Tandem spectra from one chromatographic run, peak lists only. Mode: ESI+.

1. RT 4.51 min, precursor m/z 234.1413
55.0561 Th / 71
83.0516 Th / 92
88.0242 Th / 47
89.0624 Th / 59
97.0673 Th / 50
111.0475 Th / 284
113.0629 Th / 45
152.1195 Th / 45
155.0753 Th / 283
173.0862 Th / 360
199.1026 Th / 82
217.1138 Th / 999

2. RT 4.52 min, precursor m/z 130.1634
57.0718 Th / 64
71.9317 Th / 21
74.0260 Th / 141
74.0988 Th / 118
74.1024 Th / 26
78.0012 Th / 22
84.0471 Th / 20
84.0833 Th / 41
85.0674 Th / 23
86.0991 Th / 25
87.0068 Th / 117
88.1148 Th / 459
113.9674 Th / 29
130.1631 Th / 999

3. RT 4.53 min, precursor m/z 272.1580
81.0724 Th / 81
109.0683 Th / 128
111.0475 Th / 999
121.1051 Th / 158
123.1205 Th / 143
139.1160 Th / 127
149.1009 Th / 48
167.1118 Th / 579
191.1120 Th / 70
209.1233 Th / 177
219.1077 Th / 62
237.1192 Th / 92
255.1305 Th / 414
272.1596 Th / 54

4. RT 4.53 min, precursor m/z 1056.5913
70.0674 Th / 999
72.0830 Th / 218
84.0470 Th / 60
86.0991 Th / 203
102.0581 Th / 118
127.0905 Th / 256
155.0863 Th / 592
186.1296 Th / 89
197.1347 Th / 60
256.1370 Th / 76
284.1330 Th / 471
369.2240 Th / 63
397.2188 Th / 82
843.4696 Th / 90

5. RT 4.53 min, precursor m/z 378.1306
57.0354 Th / 235
67.0564 Th / 233
79.0567 Th / 268
81.0724 Th / 263
93.0727 Th / 233
95.0885 Th / 196
97.0679 Th / 286
109.0683 Th / 275
120.0845 Th / 236
135.0484 Th / 211
147.0486 Th / 999
163.0442 Th / 509
181.0555 Th / 209
189.0607 Th / 240

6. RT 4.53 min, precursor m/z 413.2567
55.0562 Th / 37
83.0881 Th / 74
107.0525 Th / 251
108.0841 Th / 43
122.1002 Th / 749
126.0953 Th / 62
164.1122 Th / 125
182.1233 Th / 999
247.1880 Th / 217
283.1195 Th / 36
289.1996 Th / 53
307.2110 Th / 746
413.2559 Th / 211

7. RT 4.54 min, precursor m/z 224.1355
58.0672 Th / 121
60.0828 Th / 74
79.0566 Th / 222
91.0571 Th / 169
93.0728 Th / 605
95.0522 Th / 39
103.0576 Th / 32
105.0479 Th / 37
113.9673 Th / 70
119.0529 Th / 63
121.0686 Th / 186
155.9790 Th / 33
165.0599 Th / 409
224.1350 Th / 999

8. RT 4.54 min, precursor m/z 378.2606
67.0564 Th / 215
79.0568 Th / 213
81.0724 Th / 163
95.0883 Th / 143
97.0680 Th / 233
123.0841 Th / 147
135.0483 Th / 153
147.0487 Th / 999
153.0958 Th / 130
163.0439 Th / 493
181.0558 Th / 235
189.0607 Th / 250
191.0396 Th / 196
289.1878 Th / 130

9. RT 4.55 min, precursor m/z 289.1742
81.0725 Th / 476
93.0728 Th / 611
95.0886 Th / 346
97.0678 Th / 361
105.0732 Th / 381
107.0889 Th / 323
121.0686 Th / 867
147.1214 Th / 592
175.1169 Th / 328
193.1285 Th / 403
199.1180 Th / 326
217.1290 Th / 963
235.1401 Th / 999
253.1506 Th / 543

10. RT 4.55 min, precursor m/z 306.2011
81.0725 Th / 314
93.0728 Th / 430
97.0678 Th / 272
105.0729 Th / 250
109.0682 Th / 261
121.0686 Th / 637
139.0800 Th / 243
147.1214 Th / 401
175.1172 Th / 247
193.1286 Th / 304
199.1186 Th / 228
217.1289 Th / 723
235.1400 Th / 999
253.1512 Th / 871

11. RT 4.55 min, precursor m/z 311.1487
107.0525 Th / 399
130.0692 Th / 999
144.0851 Th / 58
146.0646 Th / 65
154.0703 Th / 38
156.0848 Th / 34
158.0647 Th / 45
170.0657 Th / 56
188.0765 Th / 75
200.0771 Th / 64
206.1026 Th / 91
234.0986 Th / 249
236.1136 Th / 39
294.1215 Th / 689

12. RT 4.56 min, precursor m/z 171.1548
55.0562 Th / 314
69.0721 Th / 137
72.0467 Th / 999
83.0881 Th / 415
89.0737 Th / 884
89.9426 Th / 139
93.0727 Th / 117
107.9536 Th / 76
111.0838 Th / 245
125.1003 Th / 203
130.9705 Th / 108
148.9816 Th / 199
153.0956 Th / 65
171.1544 Th / 936

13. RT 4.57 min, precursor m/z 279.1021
91.0570 Th / 44
92.0522 Th / 24
105.0730 Th / 33
108.0479 Th / 81
117.0734 Th / 32
121.0317 Th / 29
124.0907 Th / 71
149.0280 Th / 595
156.0163 Th / 29
173.0569 Th / 55
201.0524 Th / 222
204.0506 Th / 71
219.0636 Th / 382
279.1017 Th / 999

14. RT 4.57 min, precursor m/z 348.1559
107.0524 Th / 79
123.0478 Th / 46
145.0691 Th / 37
173.0651 Th / 36
179.0914 Th / 35
207.0868 Th / 69
210.0735 Th / 40
221.1026 Th / 173
225.0980 Th / 151
249.0986 Th / 272
267.1096 Th / 442
277.0941 Th / 56
295.1055 Th / 999
313.1164 Th / 168

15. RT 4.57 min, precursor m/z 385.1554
96.0838 Th / 52
120.0845 Th / 58
124.0797 Th / 253
138.0958 Th / 70
180.1075 Th / 999
303.1796 Th / 401

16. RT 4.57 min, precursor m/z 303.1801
96.0837 Th / 64
120.0844 Th / 60
121.0923 Th / 62
124.0797 Th / 235
137.0638 Th / 41
138.0958 Th / 75
153.0229 Th / 38
180.1075 Th / 999
303.1781 Th / 76

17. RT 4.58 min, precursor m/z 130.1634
57.0719 Th / 79
71.9317 Th / 37
74.0259 Th / 126
74.0987 Th / 124
78.0013 Th / 44
84.0834 Th / 41
85.0676 Th / 21
87.0068 Th / 173
88.1148 Th / 519
96.0121 Th / 23
107.9543 Th / 25
113.9669 Th / 28
122.8585 Th / 19
130.1632 Th / 999

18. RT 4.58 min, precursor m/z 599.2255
79.0566 Th / 64
94.0681 Th / 69
107.0525 Th / 499
138.0958 Th / 999
212.1137 Th / 88
226.0918 Th / 67
272.1366 Th / 228
302.1113 Th / 89
303.1157 Th / 68
356.0890 Th / 107
368.0905 Th / 798
389.7979 Th / 69
462.1375 Th / 583
599.2241 Th / 139

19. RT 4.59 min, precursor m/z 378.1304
55.0562 Th / 214
67.0563 Th / 323
79.0568 Th / 291
81.0725 Th / 258
93.0727 Th / 239
95.0885 Th / 259
97.0678 Th / 205
135.0476 Th / 276
147.0486 Th / 863
163.0441 Th / 999
181.0549 Th / 623
189.0611 Th / 293
289.1882 Th / 246
307.2000 Th / 295

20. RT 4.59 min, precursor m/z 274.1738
101.0630 Th / 498
109.0684 Th / 181
111.0475 Th / 525
111.0840 Th / 498
113.0633 Th / 550
123.1206 Th / 137
151.1165 Th / 254
175.1171 Th / 231
193.1286 Th / 536
211.1395 Th / 374
221.1240 Th / 360
239.1351 Th / 999
257.1462 Th / 539
274.1732 Th / 143

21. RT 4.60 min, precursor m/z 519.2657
94.0680 Th / 54
107.0526 Th / 180
120.0846 Th / 80
123.0480 Th / 139
138.0959 Th / 348
154.0909 Th / 113
166.0916 Th / 43
179.0995 Th / 64
260.1353 Th / 64
272.1369 Th / 192
288.1317 Th / 999
288.1635 Th / 50
382.1778 Th / 389
519.2646 Th / 103

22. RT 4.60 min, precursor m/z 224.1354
58.0672 Th / 150
59.0513 Th / 62
60.0829 Th / 69
73.0671 Th / 124
79.0567 Th / 232
91.0571 Th / 199
93.0728 Th / 692
95.0524 Th / 48
105.0479 Th / 37
119.0526 Th / 73
121.0686 Th / 212
155.9795 Th / 42
165.0598 Th / 379
224.1351 Th / 999

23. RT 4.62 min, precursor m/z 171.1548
55.0562 Th / 374
69.0722 Th / 52
72.0467 Th / 980
83.0882 Th / 345
89.0737 Th / 910
89.9427 Th / 138
93.0726 Th / 69
107.0891 Th / 88
107.9538 Th / 82
111.0839 Th / 245
125.0993 Th / 76
130.9706 Th / 122
148.9817 Th / 280
171.1546 Th / 999

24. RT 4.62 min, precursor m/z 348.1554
107.0527 Th / 67
136.0663 Th / 33
207.0867 Th / 46
221.1033 Th / 106
225.0977 Th / 112
249.0986 Th / 184
267.1096 Th / 353
277.0949 Th / 47
285.1212 Th / 45
295.1056 Th / 999
313.1168 Th / 200

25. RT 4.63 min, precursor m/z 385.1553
120.0844 Th / 52
121.0927 Th / 36
124.0796 Th / 271
138.0958 Th / 76
180.1076 Th / 999
303.1798 Th / 356

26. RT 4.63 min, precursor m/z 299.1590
55.0563 Th / 110
57.0356 Th / 145
69.0358 Th / 999
83.0517 Th / 377
85.0311 Th / 271
87.0466 Th / 97
91.0571 Th / 119
107.0889 Th / 805
111.0477 Th / 270
129.0585 Th / 449
135.0847 Th / 834
147.0697 Th / 231
165.0808 Th / 207
201.1297 Th / 140

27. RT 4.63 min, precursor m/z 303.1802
96.0841 Th / 34
120.0845 Th / 81
121.0925 Th / 51
124.0796 Th / 293
138.0956 Th / 101
180.1076 Th / 999
303.1787 Th / 72

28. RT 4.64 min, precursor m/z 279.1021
57.0718 Th / 20
91.0573 Th / 23
95.0629 Th / 20
108.0478 Th / 78
117.0732 Th / 21
121.0308 Th / 18
124.0910 Th / 56
149.0281 Th / 601
156.0160 Th / 43
173.0566 Th / 43
201.0527 Th / 252
204.0505 Th / 89
219.0640 Th / 321
279.1019 Th / 999

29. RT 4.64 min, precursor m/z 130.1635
57.0719 Th / 84
71.9312 Th / 16
74.0261 Th / 91
74.0987 Th / 104
78.0012 Th / 28
84.0471 Th / 34
84.0834 Th / 51
86.0090 Th / 18
87.0068 Th / 150
88.0784 Th / 18
88.1148 Th / 479
96.0123 Th / 17
113.9675 Th / 30
130.1632 Th / 999

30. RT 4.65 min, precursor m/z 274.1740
101.0628 Th / 480
111.0475 Th / 430
111.0839 Th / 566
113.0633 Th / 924
147.1212 Th / 199
151.1163 Th / 311
169.1275 Th / 234
175.1168 Th / 255
193.1285 Th / 572
211.1395 Th / 380
221.1239 Th / 360
239.1351 Th / 999
257.1461 Th / 601
274.1725 Th / 212

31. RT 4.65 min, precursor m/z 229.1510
67.0564 Th / 144
79.0567 Th / 93
81.0724 Th / 354
91.0570 Th / 184
97.0679 Th / 95
105.0732 Th / 207
119.0893 Th / 206
121.1050 Th / 121
123.1207 Th / 190
147.1214 Th / 653
157.1063 Th / 154
165.1326 Th / 298
175.1171 Th / 182
229.1506 Th / 999

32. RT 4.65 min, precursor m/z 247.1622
67.0564 Th / 133
81.0724 Th / 302
91.0571 Th / 169
97.0679 Th / 94
105.0732 Th / 189
119.0893 Th / 169
121.1051 Th / 109
123.1207 Th / 121
147.1214 Th / 585
157.1062 Th / 124
165.1326 Th / 221
175.1171 Th / 171
193.1287 Th / 121
229.1505 Th / 999

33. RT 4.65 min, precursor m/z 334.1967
97.0679 Th / 193
99.0470 Th / 145
101.0629 Th / 208
109.0682 Th / 152
111.0476 Th / 123
111.0839 Th / 184
113.0632 Th / 222
130.0694 Th / 999
133.0689 Th / 128
144.0856 Th / 215
193.1282 Th / 141
205.1041 Th / 96
239.1354 Th / 163
299.1580 Th / 110

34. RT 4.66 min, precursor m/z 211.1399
67.0565 Th / 376
79.0568 Th / 269
81.0724 Th / 887
91.0572 Th / 480
93.0728 Th / 224
97.0681 Th / 208
105.0732 Th / 488
119.0893 Th / 445
121.1051 Th / 208
123.1207 Th / 272
147.1216 Th / 999
157.1061 Th / 293
165.1326 Th / 259
175.1172 Th / 290

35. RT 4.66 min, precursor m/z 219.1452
91.0570 Th / 46
107.0526 Th / 72
121.0686 Th / 208
131.0894 Th / 42
135.0481 Th / 120
135.0846 Th / 50
149.0641 Th / 84
149.1007 Th / 71
159.0852 Th / 42
163.0805 Th / 153
164.0884 Th / 293
177.0965 Th / 999
191.1127 Th / 81
219.1448 Th / 697

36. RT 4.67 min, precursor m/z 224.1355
58.0671 Th / 134
59.0512 Th / 53
60.0828 Th / 76
71.0514 Th / 178
73.0671 Th / 225
79.0567 Th / 236
91.0571 Th / 207
93.0728 Th / 671
99.0471 Th / 70
119.0529 Th / 92
121.0686 Th / 231
126.0260 Th / 275
165.0599 Th / 393
224.1350 Th / 999

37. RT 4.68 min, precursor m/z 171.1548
55.0563 Th / 260
72.0467 Th / 999
83.0881 Th / 399
89.0737 Th / 797
89.9426 Th / 117
93.0727 Th / 90
107.0889 Th / 92
107.9538 Th / 68
111.0838 Th / 170
125.1002 Th / 109
130.9706 Th / 135
148.9819 Th / 232
153.0954 Th / 42
171.1546 Th / 969

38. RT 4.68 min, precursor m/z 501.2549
94.0678 Th / 30
107.0524 Th / 199
136.0801 Th / 127
154.0909 Th / 53
212.1138 Th / 37
254.1259 Th / 79
257.1133 Th / 33
272.1364 Th / 999
366.1807 Th / 180
501.2540 Th / 123

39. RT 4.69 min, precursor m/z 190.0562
116.0531 Th / 134
144.0490 Th / 125
162.0600 Th / 999
190.0558 Th / 631

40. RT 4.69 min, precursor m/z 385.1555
120.0845 Th / 58
121.0923 Th / 38
124.0796 Th / 268
138.0958 Th / 84
180.1075 Th / 999
303.1796 Th / 404

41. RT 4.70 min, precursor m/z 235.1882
86.0991 Th / 999
107.0525 Th / 400
129.0157 Th / 150
235.1881 Th / 205

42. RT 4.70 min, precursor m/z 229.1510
67.0564 Th / 248
81.0724 Th / 412
91.0570 Th / 178
105.0732 Th / 250
109.0681 Th / 113
109.1047 Th / 149
119.0894 Th / 215
121.1048 Th / 138
123.1206 Th / 168
147.1215 Th / 699
157.1061 Th / 158
165.1328 Th / 314
175.1171 Th / 158
229.1505 Th / 999

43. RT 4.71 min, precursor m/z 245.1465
69.0721 Th / 220
79.0566 Th / 283
81.0724 Th / 254
91.0571 Th / 207
93.0728 Th / 399
95.0884 Th / 206
107.0888 Th / 177
121.1051 Th / 855
135.1211 Th / 161
139.1164 Th / 359
145.1059 Th / 200
163.1168 Th / 396
227.1343 Th / 325
245.1457 Th / 999

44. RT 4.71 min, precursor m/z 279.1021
57.0719 Th / 41
91.0571 Th / 26
92.0523 Th / 51
93.0725 Th / 24
108.0477 Th / 68
124.0908 Th / 84
149.0280 Th / 599
156.0158 Th / 46
173.0572 Th / 48
201.0527 Th / 298
204.0499 Th / 92
219.0637 Th / 423
219.0847 Th / 26
279.1016 Th / 999

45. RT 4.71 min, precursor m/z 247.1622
67.0563 Th / 179
81.0725 Th / 296
91.0571 Th / 160
95.0888 Th / 106
105.0732 Th / 135
107.0887 Th / 91
109.0681 Th / 124
109.1043 Th / 135
119.0892 Th / 176
123.1205 Th / 188
147.1213 Th / 452
175.1171 Th / 155
193.1286 Th / 164
229.1506 Th / 999

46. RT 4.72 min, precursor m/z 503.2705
107.0525 Th / 254
138.0957 Th / 246
154.0910 Th / 56
200.1135 Th / 31
212.1136 Th / 45
254.1251 Th / 71
257.1128 Th / 31
260.1360 Th / 52
272.1364 Th / 999
366.1809 Th / 193
397.2239 Th / 33
503.2697 Th / 98

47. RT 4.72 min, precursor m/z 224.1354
58.0672 Th / 129
60.0828 Th / 81
71.0513 Th / 85
73.0672 Th / 83
79.0567 Th / 195
91.0570 Th / 184
93.0728 Th / 614
105.0480 Th / 40
113.9672 Th / 52
119.0528 Th / 86
121.0686 Th / 210
126.0261 Th / 107
165.0599 Th / 339
224.1350 Th / 999

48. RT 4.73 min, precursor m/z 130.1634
57.0720 Th / 88
71.9315 Th / 25
74.0259 Th / 133
74.0987 Th / 112
78.0012 Th / 21
84.0833 Th / 49
86.0989 Th / 23
87.0067 Th / 199
88.1148 Th / 515
88.8795 Th / 16
102.0943 Th / 20
113.9669 Th / 32
125.9649 Th / 27
130.1631 Th / 999

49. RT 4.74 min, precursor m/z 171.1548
55.0563 Th / 288
69.0720 Th / 56
72.0467 Th / 999
83.0880 Th / 333
89.0737 Th / 831
89.9427 Th / 142
93.0730 Th / 73
107.0889 Th / 77
107.9538 Th / 66
111.0839 Th / 143
125.1001 Th / 120
130.9709 Th / 165
148.9819 Th / 230
171.1545 Th / 931

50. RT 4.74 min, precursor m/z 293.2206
55.0562 Th / 235
67.0564 Th / 348
69.0721 Th / 180
79.0566 Th / 270
81.0724 Th / 843
91.0570 Th / 207
93.0728 Th / 221
95.0522 Th / 263
95.0885 Th / 278
105.0731 Th / 245
107.0889 Th / 195
109.0682 Th / 301
275.2084 Th / 417
293.2201 Th / 999

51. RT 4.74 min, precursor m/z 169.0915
69.0355 Th / 56
79.0566 Th / 121
81.0724 Th / 564
95.0884 Th / 84
99.0836 Th / 60
105.0733 Th / 41
107.0895 Th / 41
109.0683 Th / 999
111.0475 Th / 236
123.0842 Th / 372
127.0794 Th / 97
141.0952 Th / 43
151.0437 Th / 63
169.0915 Th / 99

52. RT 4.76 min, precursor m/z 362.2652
55.0562 Th / 343
67.0564 Th / 524
69.0720 Th / 363
79.0567 Th / 463
81.0724 Th / 891
91.0571 Th / 317
93.0729 Th / 381
95.0886 Th / 310
107.0890 Th / 289
109.0684 Th / 300
137.1004 Th / 571
173.1228 Th / 473
291.2041 Th / 889
309.2155 Th / 999

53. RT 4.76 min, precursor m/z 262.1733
57.0356 Th / 401
81.0724 Th / 184
99.0835 Th / 905
107.0890 Th / 231
113.0633 Th / 484
121.1050 Th / 163
127.0793 Th / 999
163.1171 Th / 280
169.0911 Th / 215
181.1277 Th / 213
185.1232 Th / 204
191.1118 Th / 176
209.1236 Th / 313
227.1348 Th / 508

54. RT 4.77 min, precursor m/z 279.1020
57.0718 Th / 48
81.0723 Th / 23
91.0564 Th / 20
92.0522 Th / 29
108.0478 Th / 47
121.0317 Th / 19
124.0908 Th / 55
149.0280 Th / 600
156.0158 Th / 25
173.0571 Th / 55
201.0529 Th / 300
204.0498 Th / 80
219.0638 Th / 379
279.1016 Th / 999

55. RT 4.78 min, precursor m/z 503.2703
94.0681 Th / 36
107.0525 Th / 289
138.0957 Th / 261
154.0912 Th / 76
200.1131 Th / 42
212.1134 Th / 48
254.1254 Th / 80
257.1125 Th / 37
260.1363 Th / 67
272.1364 Th / 999
366.1810 Th / 279
503.2701 Th / 119

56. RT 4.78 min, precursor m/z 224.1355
58.0672 Th / 146
60.0829 Th / 80
79.0566 Th / 214
91.0570 Th / 172
93.0728 Th / 701
95.0519 Th / 47
113.9674 Th / 45
119.0526 Th / 89
121.0686 Th / 212
126.0260 Th / 60
141.9629 Th / 38
159.9740 Th / 37
165.0598 Th / 353
224.1350 Th / 999

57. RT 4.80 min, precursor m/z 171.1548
55.0562 Th / 267
71.9317 Th / 47
72.0467 Th / 968
83.0882 Th / 292
89.0737 Th / 875
89.9428 Th / 78
93.0727 Th / 79
107.0889 Th / 75
107.9534 Th / 46
111.0839 Th / 142
125.1000 Th / 93
130.9706 Th / 137
148.9816 Th / 245
171.1544 Th / 999

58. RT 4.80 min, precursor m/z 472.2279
79.0566 Th / 64
94.0682 Th / 110
107.0525 Th / 999
136.0800 Th / 49
154.0913 Th / 239
186.0973 Th / 64
198.0973 Th / 53
200.1134 Th / 82
258.1204 Th / 184
259.1282 Th / 54
260.1358 Th / 186
306.1580 Th / 77
366.1808 Th / 299
472.2264 Th / 470

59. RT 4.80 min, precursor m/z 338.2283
55.0562 Th / 290
67.0564 Th / 430
69.0722 Th / 432
71.0514 Th / 209
81.0724 Th / 999
95.0885 Th / 254
97.0316 Th / 357
123.1208 Th / 445
127.0430 Th / 250
139.1165 Th / 317
141.1319 Th / 986
159.1430 Th / 247
187.1389 Th / 159
243.1663 Th / 254

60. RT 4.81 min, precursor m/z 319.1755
106.0685 Th / 129
124.0796 Th / 46
132.0844 Th / 61
134.0645 Th / 124
135.0721 Th / 55
148.0804 Th / 999
166.0915 Th / 827
176.0764 Th / 48
194.0874 Th / 426
273.1679 Th / 229
291.1793 Th / 66
301.1642 Th / 205
302.1105 Th / 44
319.1754 Th / 56

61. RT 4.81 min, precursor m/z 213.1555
55.0562 Th / 516
67.0563 Th / 309
71.0514 Th / 398
79.0567 Th / 249
81.0724 Th / 399
83.0880 Th / 438
93.0727 Th / 299
97.0678 Th / 667
97.1041 Th / 373
107.0887 Th / 275
119.0529 Th / 206
125.1002 Th / 335
195.1441 Th / 330
213.1543 Th / 999

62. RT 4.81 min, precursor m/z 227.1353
57.0354 Th / 95
81.0724 Th / 130
107.0888 Th / 194
109.0681 Th / 285
113.0632 Th / 137
121.1048 Th / 309
123.0844 Th / 999
135.0846 Th / 143
145.1061 Th / 110
149.1009 Th / 232
163.1169 Th / 177
169.0913 Th / 416
191.1125 Th / 172
227.1350 Th / 213

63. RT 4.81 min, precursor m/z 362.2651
55.0562 Th / 331
67.0564 Th / 567
69.0720 Th / 381
79.0567 Th / 432
81.0724 Th / 830
93.0728 Th / 422
95.0884 Th / 359
97.0679 Th / 602
107.0890 Th / 403
121.1052 Th / 356
137.1003 Th / 570
173.1230 Th / 388
291.2046 Th / 999
309.2152 Th / 834

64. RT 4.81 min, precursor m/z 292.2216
67.0565 Th / 295
69.0721 Th / 226
71.0514 Th / 616
87.0469 Th / 434
93.0728 Th / 276
95.0885 Th / 340
99.0471 Th / 999
111.0840 Th / 302
115.0427 Th / 234
117.0583 Th / 400
123.0847 Th / 308
139.0796 Th / 416
221.1604 Th / 362
239.1718 Th / 325

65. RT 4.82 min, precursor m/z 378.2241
67.0564 Th / 281
79.0566 Th / 275
93.0728 Th / 232
97.0678 Th / 373
121.1048 Th / 227
125.0634 Th / 231
145.1059 Th / 210
163.1167 Th / 428
167.1118 Th / 223
191.1124 Th / 440
209.1235 Th / 548
227.1343 Th / 999
289.1879 Th / 321
343.1860 Th / 442

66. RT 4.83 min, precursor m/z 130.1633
57.0719 Th / 88
70.0677 Th / 20
72.9397 Th / 18
74.0261 Th / 115
74.0986 Th / 98
78.0012 Th / 54
84.0470 Th / 20
84.0834 Th / 63
85.0672 Th / 19
87.0068 Th / 152
88.1148 Th / 483
107.9538 Th / 28
113.9672 Th / 40
130.1631 Th / 999

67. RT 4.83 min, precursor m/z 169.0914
67.0562 Th / 51
79.0566 Th / 169
81.0724 Th / 568
95.0882 Th / 98
107.0888 Th / 67
109.0683 Th / 999
109.1047 Th / 83
111.0474 Th / 260
113.0258 Th / 50
123.0843 Th / 523
127.0789 Th / 120
141.1427 Th / 58
151.0799 Th / 57
169.0917 Th / 115

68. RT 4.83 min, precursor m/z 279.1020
57.0719 Th / 28
92.0522 Th / 33
105.0732 Th / 21
108.0475 Th / 45
121.0318 Th / 23
124.0908 Th / 74
149.0281 Th / 594
156.0159 Th / 37
173.0570 Th / 49
201.0524 Th / 271
204.0501 Th / 61
219.0637 Th / 344
229.7976 Th / 22
279.1017 Th / 999

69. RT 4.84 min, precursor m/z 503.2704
94.0681 Th / 54
107.0525 Th / 318
138.0957 Th / 381
154.0910 Th / 96
200.1128 Th / 54
212.1130 Th / 40
254.1256 Th / 81
260.1360 Th / 100
272.1364 Th / 999
366.1808 Th / 377
397.2257 Th / 37
503.2706 Th / 121

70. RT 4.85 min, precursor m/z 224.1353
58.0672 Th / 126
60.0828 Th / 87
71.0514 Th / 33
79.0567 Th / 219
91.0571 Th / 156
93.0728 Th / 709
105.0479 Th / 29
113.9673 Th / 76
119.0526 Th / 81
121.0686 Th / 218
126.0260 Th / 52
159.9739 Th / 28
165.0598 Th / 371
224.1349 Th / 999

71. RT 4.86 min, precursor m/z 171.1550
55.0562 Th / 267
72.0467 Th / 957
83.0880 Th / 309
89.0737 Th / 884
89.9427 Th / 135
93.0727 Th / 59
107.9536 Th / 56
111.0474 Th / 41
111.0837 Th / 128
125.1000 Th / 81
130.9706 Th / 94
148.9814 Th / 207
153.0961 Th / 50
171.1546 Th / 999

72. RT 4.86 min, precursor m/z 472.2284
79.0565 Th / 102
94.0679 Th / 97
107.0525 Th / 999
154.0907 Th / 214
186.0970 Th / 45
198.0974 Th / 44
200.1131 Th / 156
258.1203 Th / 141
260.1359 Th / 164
306.1590 Th / 64
364.1661 Th / 49
365.1718 Th / 62
366.1812 Th / 343
472.2260 Th / 418

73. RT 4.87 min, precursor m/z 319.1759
97.0679 Th / 64
106.0685 Th / 191
134.0639 Th / 136
135.0721 Th / 83
137.1344 Th / 75
148.0803 Th / 999
156.9081 Th / 72
166.0917 Th / 618
194.0872 Th / 219
273.1683 Th / 240
291.1830 Th / 106
301.1640 Th / 198

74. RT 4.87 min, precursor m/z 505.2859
83.0881 Th / 91
107.0525 Th / 713
108.0841 Th / 549
126.0953 Th / 73
150.0960 Th / 257
168.1072 Th / 999
214.1293 Th / 234
233.1719 Th / 93
272.1363 Th / 105
274.1520 Th / 407
275.1839 Th / 250
293.1950 Th / 195
399.2398 Th / 660
505.2850 Th / 444

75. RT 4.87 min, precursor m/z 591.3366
136.0800 Th / 190
164.0757 Th / 177
180.1078 Th / 47
211.1294 Th / 81
225.1454 Th / 72
283.1527 Th / 33
343.1755 Th / 999
466.2482 Th / 74
467.2561 Th / 46
591.3354 Th / 362

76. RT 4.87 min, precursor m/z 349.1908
67.0564 Th / 182
71.0515 Th / 300
72.0467 Th / 178
81.0726 Th / 286
93.0727 Th / 220
95.0886 Th / 175
100.0787 Th / 186
102.0403 Th / 148
132.0519 Th / 197
142.0908 Th / 932
149.0790 Th / 344
219.1232 Th / 999
277.2252 Th / 318
331.1781 Th / 397

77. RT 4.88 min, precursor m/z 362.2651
55.0562 Th / 357
67.0565 Th / 600
69.0720 Th / 521
79.0566 Th / 441
81.0724 Th / 641
93.0728 Th / 501
95.0885 Th / 377
97.0681 Th / 354
107.0888 Th / 345
109.1046 Th / 336
123.0845 Th / 342
137.1007 Th / 507
291.2045 Th / 999
309.2155 Th / 661

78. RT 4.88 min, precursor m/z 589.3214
136.0800 Th / 185
164.0758 Th / 189
180.1077 Th / 36
211.1302 Th / 87
225.1462 Th / 61
283.1531 Th / 41
343.1756 Th / 999
464.2322 Th / 54
465.2392 Th / 53
466.2490 Th / 41
589.3195 Th / 489

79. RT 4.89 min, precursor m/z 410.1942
79.0568 Th / 43
91.0571 Th / 57
107.0525 Th / 999
119.0529 Th / 178
213.0977 Th / 520

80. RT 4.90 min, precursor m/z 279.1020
57.0718 Th / 48
91.0570 Th / 33
92.0523 Th / 44
105.0733 Th / 23
108.0477 Th / 60
124.0905 Th / 44
149.0280 Th / 627
156.0163 Th / 36
173.0571 Th / 42
182.2232 Th / 21
201.0528 Th / 269
204.0500 Th / 65
219.0638 Th / 343
279.1016 Th / 999

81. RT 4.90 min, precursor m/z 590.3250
136.0798 Th / 226
137.0834 Th / 46
164.0757 Th / 233
180.1072 Th / 51
210.1202 Th / 38
211.1290 Th / 67
225.1460 Th / 76
283.1537 Th / 61
343.1330 Th / 51
343.1754 Th / 999
344.1789 Th / 522
465.2401 Th / 79
466.2452 Th / 47
590.3231 Th / 400

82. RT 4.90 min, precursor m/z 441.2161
89.0414 Th / 41
117.0372 Th / 200
145.0330 Th / 492
149.0645 Th / 51
177.0602 Th / 999
248.1352 Th / 35
265.1628 Th / 278
291.1426 Th / 35
441.2149 Th / 38

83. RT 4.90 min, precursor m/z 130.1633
57.0719 Th / 97
74.0260 Th / 100
74.0988 Th / 107
78.0012 Th / 29
83.9009 Th / 14
84.0834 Th / 34
87.0068 Th / 113
88.1148 Th / 410
89.9426 Th / 34
107.9538 Th / 26
113.9669 Th / 32
125.9649 Th / 23
130.1632 Th / 999

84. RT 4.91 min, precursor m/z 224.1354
58.0672 Th / 138
60.0828 Th / 81
79.0566 Th / 241
91.0571 Th / 212
93.0728 Th / 678
95.0522 Th / 59
103.0576 Th / 38
105.0480 Th / 36
113.9673 Th / 57
119.0530 Th / 72
121.0685 Th / 260
155.9797 Th / 30
165.0599 Th / 353
224.1351 Th / 999

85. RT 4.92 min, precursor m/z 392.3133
67.0564 Th / 216
79.0567 Th / 186
81.0724 Th / 256
93.0729 Th / 248
95.0884 Th / 215
97.0679 Th / 276
105.0730 Th / 184
107.0522 Th / 183
109.0682 Th / 173
123.0844 Th / 285
275.2090 Th / 349
293.2200 Th / 999
311.2317 Th / 519
329.2415 Th / 252

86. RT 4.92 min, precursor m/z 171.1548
55.0563 Th / 262
69.0720 Th / 37
72.0467 Th / 952
83.0881 Th / 265
89.0737 Th / 807
89.9427 Th / 118
93.0726 Th / 60
107.0889 Th / 67
107.9536 Th / 42
111.0840 Th / 99
125.0997 Th / 86
130.9709 Th / 123
148.9817 Th / 216
171.1545 Th / 999

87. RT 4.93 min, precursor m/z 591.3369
136.0800 Th / 180
164.0757 Th / 194
180.1073 Th / 52
211.1295 Th / 75
225.1456 Th / 62
283.1529 Th / 44
343.1756 Th / 999
466.2464 Th / 41
467.2562 Th / 33
591.3355 Th / 438

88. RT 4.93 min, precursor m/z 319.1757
106.0687 Th / 115
124.0795 Th / 84
132.0852 Th / 43
134.0643 Th / 125
135.0719 Th / 56
136.0798 Th / 40
148.0804 Th / 999
166.0915 Th / 803
176.0764 Th / 82
194.0873 Th / 397
273.1683 Th / 266
291.1793 Th / 49
301.1639 Th / 224
319.1751 Th / 64

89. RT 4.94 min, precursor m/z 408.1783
69.0357 Th / 101
95.0520 Th / 32
105.0368 Th / 999
107.0525 Th / 318
127.0430 Th / 82
231.0720 Th / 33
249.0831 Th / 31
267.0946 Th / 246

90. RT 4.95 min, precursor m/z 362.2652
67.0564 Th / 542
69.0721 Th / 500
79.0566 Th / 450
81.0724 Th / 878
91.0571 Th / 427
93.0726 Th / 428
95.0886 Th / 394
97.0679 Th / 344
105.0731 Th / 317
107.0890 Th / 402
109.0683 Th / 385
121.1051 Th / 329
291.2047 Th / 999
309.2156 Th / 831

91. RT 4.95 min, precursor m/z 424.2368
81.0725 Th / 90
86.0991 Th / 400
107.0527 Th / 338
130.0693 Th / 999
188.0764 Th / 180
200.0768 Th / 108
222.0977 Th / 114
234.0992 Th / 280
236.1143 Th / 470
248.1145 Th / 97
294.1216 Th / 637
311.1490 Th / 601
318.1899 Th / 161
424.2338 Th / 165

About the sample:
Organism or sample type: Mus musculus
Acquired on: Q Exactive
Study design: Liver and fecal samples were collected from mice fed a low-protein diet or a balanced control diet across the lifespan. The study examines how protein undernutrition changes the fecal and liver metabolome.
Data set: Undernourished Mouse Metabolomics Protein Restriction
